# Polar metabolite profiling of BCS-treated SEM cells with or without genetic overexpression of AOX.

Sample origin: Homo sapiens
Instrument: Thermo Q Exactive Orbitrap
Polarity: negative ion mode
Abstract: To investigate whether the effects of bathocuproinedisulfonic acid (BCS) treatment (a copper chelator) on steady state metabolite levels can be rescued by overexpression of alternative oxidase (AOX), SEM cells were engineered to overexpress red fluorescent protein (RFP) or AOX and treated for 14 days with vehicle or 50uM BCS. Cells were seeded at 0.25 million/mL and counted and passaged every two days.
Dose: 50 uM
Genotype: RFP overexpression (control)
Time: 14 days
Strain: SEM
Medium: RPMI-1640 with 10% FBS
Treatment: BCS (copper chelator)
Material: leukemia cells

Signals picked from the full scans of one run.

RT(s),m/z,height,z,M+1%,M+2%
604,217.016,2.1e5,-,-,-
604,147.024,2.0e5,-,-,-
604,112.012,1.8e5,-,-,-
604,339.057,1.7e5,-,-,-
604,133.014,1.6e5,-,-,-
604,366.057,1.6e5,-,-,-
604,487.100,1.6e5,-,-,-
604,403.062,1.4e5,-,-,-
604,155.071,9.4e4,-,-,-
604,208.046,9.4e4,-,-,-
604,103.040,9.0e4,-,-,-
604,444.016,8.6e4,-,-,-
604,427.959,8.5e4,-,-,-
604,364.069,7.0e4,-,-,-
604,221.082,6.6e4,-,-,-
604,193.014,6.5e4,-,-,-
604,213.002,6.1e4,-,-,-
605,259.984,1.3e6,-,-,-
605,347.043,9.1e5,-,-,-
605,260.992,6.2e5,-,-,-
605,350.976,3.5e5,-,-,-
605,374.041,2.6e5,-,-,-
605,428.027,1.7e5,1,23,-
605,362.993,1.4e5,-,-,-
605,376.042,1.2e5,-,-,-
605,331.049,9.6e4,-,-,-
605,601.074,7.0e4,-,-,-
605,436.054,6.5e4,-,-,-
605,424.042,2.4e5,-,-,-
605,130.998,2.4e5,-,-,-
605,88.012,1.7e5,-,-,-
605,502.980,1.6e5,-,-,-
605,487.021,1.2e5,-,-,-
605,461.023,1.1e5,-,-,-
605,393.037,1.1e5,-,-,-
605,100.012,1.0e5,-,-,-
605,173.026,1.0e5,-,-,-
605,177.004,7.1e4,-,-,-
605,173.046,6.8e4,-,-,-
605,617.033,6.2e4,-,-,-
605,92.025,6.0e4,-,-,-
607,365.054,1.1e6,-,-,-
607,443.013,4.5e5,-,-,-
607,364.057,2.7e5,-,-,-
607,346.047,2.0e5,-,-,-
607,405.029,1.7e5,-,-,-
607,520.990,1.6e5,-,-,-
607,348.046,1.2e5,-,-,-
607,381.013,9.4e4,-,-,-
607,423.039,3.5e5,-,-,-
607,425.003,3.5e5,-,-,-
607,441.049,2.5e5,-,-,-
607,211.034,1.6e5,-,-,-
607,323.029,1.5e5,-,-,-
607,303.053,1.0e5,-,-,-
607,447.990,9.3e4,-,-,-
607,377.017,8.6e4,-,-,-
607,127.040,7.7e4,-,-,-
607,313.044,7.5e4,-,-,-
607,81.046,6.0e4,-,-,-
607,183.971,5.9e4,-,-,-
608,149.034,3.1e5,-,-,-
608,118.023,2.9e5,-,-,-
608,96.977,1.3e5,-,-,-
608,346.056,1.2e5,-,-,-
608,294.993,1.1e5,-,-,-
608,129.023,1.0e5,-,-,-
608,640.033,9.4e4,-,-,-
608,147.038,7.8e4,-,-,-
608,111.045,7.5e4,-,-,-
608,361.019,7.4e4,-,-,-
608,251.017,6.1e4,-,-,-
608,505.030,6.0e4,-,-,-
608,381.543,5.9e4,-,-,-
608,197.999,5.9e4,-,-,-
610,143.108,9.8e5,-,-,-
610,607.078,5.0e5,1,24,-
610,294.050,2.9e5,1,11,-
610,302.534,2.5e5,1,5,-
610,131.024,1.9e5,-,-,-
610,361.039,1.2e5,-,-,-
610,320.063,9.8e4,-,-,-
610,481.039,9.6e4,2,43,-
610,213.150,7.2e4,-,-,-
610,109.041,6.8e4,-,-,-
610,439.012,6.6e4,-,-,-
610,366.971,5.9e4,-,-,-
611,257.981,2.5e5,-,-,-
612,426.956,4.5e5,-,-,-
612,76.970,3.1e5,-,-,-
612,152.981,2.0e5,-,-,-
612,343.029,1.8e5,-,-,-
612,281.028,1.3e5,-,-,-
612,113.036,6.3e4,-,-,-
612,291.083,6.3e4,-,-,-
613,628.059,6.1e4,-,-,-
613,258.038,1.2e5,-,-,-
613,200.174,9.6e4,-,-,-
613,372.971,7.2e4,-,-,-
613,122.033,6.9e4,-,-,-
613,170.028,6.7e4,-,-,-
613,111.020,6.7e4,-,-,-
613,159.103,6.2e4,-,-,-
614,613.143,2.1e5,-,-,-
614,390.981,8.3e4,-,-,-
615,253.050,8.5e4,-,-,-
615,125.097,5.9e4,-,-,-
616,245.971,1.2e6,-,-,-
616,127.004,6.3e5,-,-,-
616,154.981,7.9e4,-,-,-
616,365.009,7.7e4,-,-,-
616,313.004,7.6e4,-,-,-
616,303.035,7.5e4,-,-,-
618,755.080,1.5e5,-,-,-
618,246.975,1.2e5,-,-,-
618,72.993,7.4e4,-,-,-
618,209.019,6.5e4,-,-,-
618,100.040,6.3e4,-,-,-
619,425.038,8.8e5,-,-,-
619,407.028,8.8e5,1,16,-
619,406.031,2.0e5,-,-,-
619,112.988,6.4e5,-,-,-
619,421.024,1.5e5,-,-,-
619,92.022,1.4e5,-,-,-
619,146.018,1.0e5,-,-,-
619,175.016,1.0e5,-,-,-
619,197.999,7.0e4,-,-,-
619,453.993,6.7e4,-,-,-
619,133.087,6.3e4,-,-,-
619,377.035,6.1e4,-,-,-
619,310.989,6.1e4,-,-,-
619,424.025,5.9e4,-,-,-
620,399.043,8.3e4,-,-,-
621,105.019,1.2e6,-,-,-
621,143.108,9.6e5,-,-,-
621,123.999,7.8e5,-,-,-
621,423.022,6.0e5,-,-,-
621,341.073,4.5e5,-,-,-
621,415.037,1.7e5,1,16,-
621,422.026,1.5e5,-,-,-
621,437.019,1.5e5,-,-,-
621,161.036,1.0e5,-,-,-
621,118.998,6.0e4,-,-,-
622,121.029,8.2e5,-,-,-
622,306.985,7.8e5,-,-,-
622,257.981,4.3e5,-,-,-
622,129.092,3.9e5,-,-,-
622,228.996,3.5e5,-,-,-
622,197.977,2.2e5,-,-,-
622,95.980,2.2e5,-,-,-
622,278.998,9.7e4,-,-,-
622,172.142,8.7e4,-,-,-
622,294.179,8.6e4,-,-,-
622,155.108,8.4e4,-,-,-
622,242.176,8.0e4,-,-,-
622,197.974,7.3e4,-,-,-
622,78.959,7.3e4,-,-,-
622,439.034,6.8e4,-,-,-
622,136.994,6.7e4,-,-,-
622,225.150,6.4e4,-,-,-
622,578.960,6.4e4,-,-,-
622,223.134,6.2e4,-,-,-
622,145.087,6.1e4,-,-,-
622,81.046,6.1e4,-,-,-
622,92.025,6.0e4,-,-,-
624,131.071,9.3e4,-,-,-
624,459.001,8.0e4,-,-,-
624,231.027,7.4e4,-,-,-
625,136.040,2.4e5,-,-,-
625,138.014,6.5e4,-,-,-
626,259.986,8.1e5,-,-,-
626,503.055,6.5e5,-,-,-
626,260.992,4.4e5,-,-,-
626,375.038,3.2e5,-,-,-
626,347.040,2.8e5,1,12,-
626,426.936,2.5e5,-,-,-
626,359.044,2.4e5,-,-,-
626,427.054,2.1e5,-,-,-
626,351.057,1.5e5,-,-,-
626,339.057,9.2e4,-,-,-
626,374.041,8.7e4,-,-,-
626,363.037,7.9e4,-,-,-
626,321.001,6.0e4,-,-,-
627,294.083,1.5e5,-,-,-
627,175.017,1.4e5,-,-,-
627,366.068,1.3e5,-,-,-
627,200.174,8.5e4,-,-,-
627,116.080,7.4e4,-,-,-
627,166.044,6.5e4,-,-,-
627,193.008,6.4e4,-,-,-
628,123.999,7.7e5,-,-,-
628,78.959,1.5e5,-,-,-
628,381.981,1.2e5,-,-,-
628,197.974,8.7e4,-,-,-
628,174.964,6.7e4,-,-,-
630,140.012,1.0e6,-,-,-
630,103.004,2.0e5,-,-,-
631,198.060,9.8e4,-,-,-
631,219.968,8.4e4,-,-,-
631,96.009,7.2e4,-,-,-
631,153.092,5.9e4,-,-,-
633,78.959,1.5e5,-,-,-
633,90.971,6.5e4,-,-,-
633,229.012,6.3e4,-,-,-
634,306.985,5.7e5,1,15,-
634,257.981,3.8e5,-,-,-
634,259.985,8.7e4,-,-,-
634,121.029,7.9e5,-,-,-
634,172.025,7.0e5,-,-,-
634,201.004,3.5e5,-,-,-
634,86.025,2.6e5,-,-,-
634,348.058,1.1e5,-,-,-
634,261.109,1.0e5,-,-,-
634,116.983,9.5e4,-,-,-
634,146.025,9.3e4,-,-,-
634,213.150,6.8e4,-,-,-
634,342.057,6.5e4,-,-,-
634,253.002,6.1e4,-,-,-
634,129.039,5.9e4,-,-,-
636,115.076,7.1e5,-,-,-
636,365.036,5.2e5,-,-,-
636,361.023,2.1e5,-,-,-
636,393.048,1.3e5,-,-,-
636,265.020,1.3e5,-,-,-
636,197.914,9.4e4,-,-,-
636,112.012,8.7e4,-,-,-
636,361.007,8.4e4,-,-,-
636,337.041,7.3e4,-,-,-
636,211.134,7.2e4,-,-,-
636,221.082,6.7e4,-,-,-
636,284.041,6.3e4,-,-,-
636,135.971,6.2e4,-,-,-
636,205.052,6.0e4,-,-,-
636,308.981,5.8e4,-,-,-
637,333.059,6.5e5,1,13,2
637,396.961,3.2e5,-,-,-
637,257.981,1.8e5,-,-,-
637,349.041,1.5e5,-,-,-
637,259.022,6.3e5,1,7,-
637,127.004,6.0e5,-,-,-
637,359.120,3.4e5,1,20,-
637,201.038,3.2e5,-,-,-
637,365.054,2.9e5,-,-,-
637,367.105,2.6e5,-,-,-
637,239.077,2.0e5,-,-,-
637,323.062,1.5e5,-,-,-
637,215.033,1.4e5,-,-,-
637,141.019,1.2e5,-,-,-
637,179.048,1.1e5,-,-,-
637,285.019,8.0e4,-,-,-
637,174.017,7.3e4,-,-,-
637,225.062,7.2e4,-,-,-
637,366.108,6.8e4,-,-,-
637,396.067,6.8e4,-,-,-
637,219.036,6.4e4,-,-,-
637,476.068,6.1e4,1,19,-
637,167.038,6.1e4,-,-,-
637,235.991,6.1e4,-,-,-
637,263.039,6.1e4,-,-,-
639,317.032,1.2e6,1,10,-
639,161.046,1.1e6,-,-,-
639,112.988,4.9e5,-,-,-
639,275.021,4.7e5,1,8,-
639,395.064,4.6e5,-,-,-
639,333.027,3.3e5,1,13,-
639,309.046,3.2e5,-,-,-
639,71.014,3.1e5,-,-,-
639,88.988,2.8e5,-,-,-
639,316.036,2.7e5,-,-,-
639,379.069,2.5e5,-,-,-
639,277.033,2.4e5,-,-,-
639,236.988,2.4e5,-,-,-
639,397.080,2.3e5,-,-,-
639,363.074,2.0e5,1,12,-
639,78.959,1.8e5,-,-,-
639,125.024,1.7e5,-,-,-
639,332.031,1.5e5,-,-,-
639,175.033,1.4e5,-,-,-
639,170.993,1.3e5,-,-,-
639,177.004,1.3e5,-,-,-
639,319.011,1.3e5,-,-,-
639,394.068,1.2e5,-,-,-
639,133.019,1.2e5,-,-,-
639,183.103,1.1e5,-,-,-
639,330.047,1.1e5,-,-,-
639,229.035,9.5e4,-,-,-
639,177.040,9.2e4,-,-,-
639,132.973,8.8e4,-,-,-
639,159.030,8.2e4,-,-,-
639,174.963,7.6e4,-,-,-
639,364.056,7.4e4,-,-,-
639,366.040,7.1e4,-,-,-
639,275.041,6.6e4,-,-,-
639,393.012,6.2e4,-,-,-
639,109.041,6.2e4,-,-,-
639,357.027,5.9e4,-,-,-
639,206.031,5.9e4,-,-,-
640,320.067,3.4e5,-,-,-
640,351.038,1.9e5,1,15,-
640,274.025,8.4e4,-,-,-
640,315.016,7.3e4,-,-,-
640,283.030,2.3e5,-,-,-
640,307.031,1.6e5,-,-,-
640,174.947,1.1e5,-,-,-
640,216.928,1.0e5,-,-,-
640,162.049,8.3e4,-,-,-
640,235.013,7.7e4,-,-,-
640,170.028,6.7e4,-,-,-
640,193.035,6.4e4,-,-,-
640,179.120,6.0e4,-,-,-
642,96.970,1.3e6,-,-,-
642,87.009,6.7e5,-,-,-
642,135.018,2.5e5,-,-,-
642,299.015,2.1e5,-,-,-
642,273.073,1.7e5,1,18,-
642,133.020,1.3e5,-,-,-
642,345.058,1.2e5,-,-,-
642,314.965,1.1e5,-,-,-
642,221.060,8.1e4,-,-,-
642,194.946,7.7e4,-,-,-
644,78.959,2.5e5,-,-,-
644,303.036,1.2e5,1,9,-
644,176.936,8.3e4,-,-,-
644,197.911,8.2e4,-,-,-
644,259.045,6.8e4,-,-,-
644,317.946,6.3e4,-,-,-
644,265.056,5.9e4,-,-,-
645,175.018,1.1e5,-,-,-
647,168.991,6.6e5,-,-,-
647,159.103,7.4e4,-,-,-
647,321.047,7.2e4,-,-,-
647,113.035,6.1e4,-,-,-
647,294.983,6.1e4,-,-,-
647,173.046,5.8e4,-,-,-
648,380.064,3.3e5,1,13,-
648,349.022,2.6e5,-,-,-
648,390.037,2.2e5,-,-,-
648,389.017,7.2e4,-,-,-
648,348.026,7.0e4,-,-,-
648,213.150,6.7e4,-,-,-
648,404.028,6.2e4,-,-,-
649,445.053,6.4e5,1,13,5
649,393.012,1.6e5,-,-,-
650,425.038,3.4e5,1,13,-
650,406.031,1.2e5,-,-,-
650,127.040,8.1e4,-,-,-
650,193.008,6.1e4,-,-,-
651,377.013,2.1e5,1,13,-
651,88.988,4.0e5,-,-,-
651,197.977,2.2e5,-,-,-
651,326.974,1.7e5,-,-,-
651,372.003,8.5e4,-,-,-
651,480.981,8.2e4,-,-,-
651,249.061,6.2e4,-,-,-
652,260.992,1.1e6,-,-,-
652,391.033,8.4e5,1,17,-
652,350.976,7.7e5,-,-,-
652,426.938,2.7e5,-,-,-
652,503.054,1.6e5,-,-,-
652,362.993,1.0e5,-,-,-
652,321.000,9.2e4,-,-,-
652,275.013,8.2e4,-,-,-
653,143.108,1.1e6,-,-,-
653,96.970,8.5e5,-,-,-
653,127.004,5.5e5,-,-,-
653,112.988,5.4e5,-,-,-
653,135.024,3.1e5,-,-,-
653,138.986,1.7e5,-,-,-
653,310.988,1.7e5,-,-,-
653,135.022,1.4e5,-,-,-
653,328.937,9.4e4,-,-,-
653,111.045,7.0e4,-,-,-
653,309.992,6.9e4,-,-,-
653,423.253,6.3e4,-,-,-
653,130.051,6.1e4,-,-,-
653,136.994,6.0e4,-,-,-
654,474.973,8.0e4,-,-,-
654,365.084,5.9e5,-,-,-
654,289.033,3.8e5,-,-,-
654,459.001,3.4e5,1,15,-
654,497.055,1.8e5,-,-,-
654,93.019,9.3e4,-,-,-
654,445.005,8.6e4,-,-,-
654,241.144,8.2e4,-,-,-
654,103.040,7.9e4,-,-,-
654,452.981,7.6e4,-,-,-
654,269.212,7.5e4,-,-,-
654,173.118,7.4e4,-,-,-
654,102.020,7.4e4,-,-,-
654,519.036,6.7e4,-,-,-
654,466.988,6.3e4,-,-,-
655,423.000,4.2e5,-,-,-
655,452.990,1.8e5,-,-,-
655,422.976,1.4e5,-,-,-
656,261.948,9.4e5,-,-,-
656,228.996,4.7e5,-,-,-
656,134.988,2.7e5,-,-,-
656,157.012,2.4e5,-,-,-
656,366.088,1.0e5,-,-,-
656,197.914,9.4e4,-,-,-
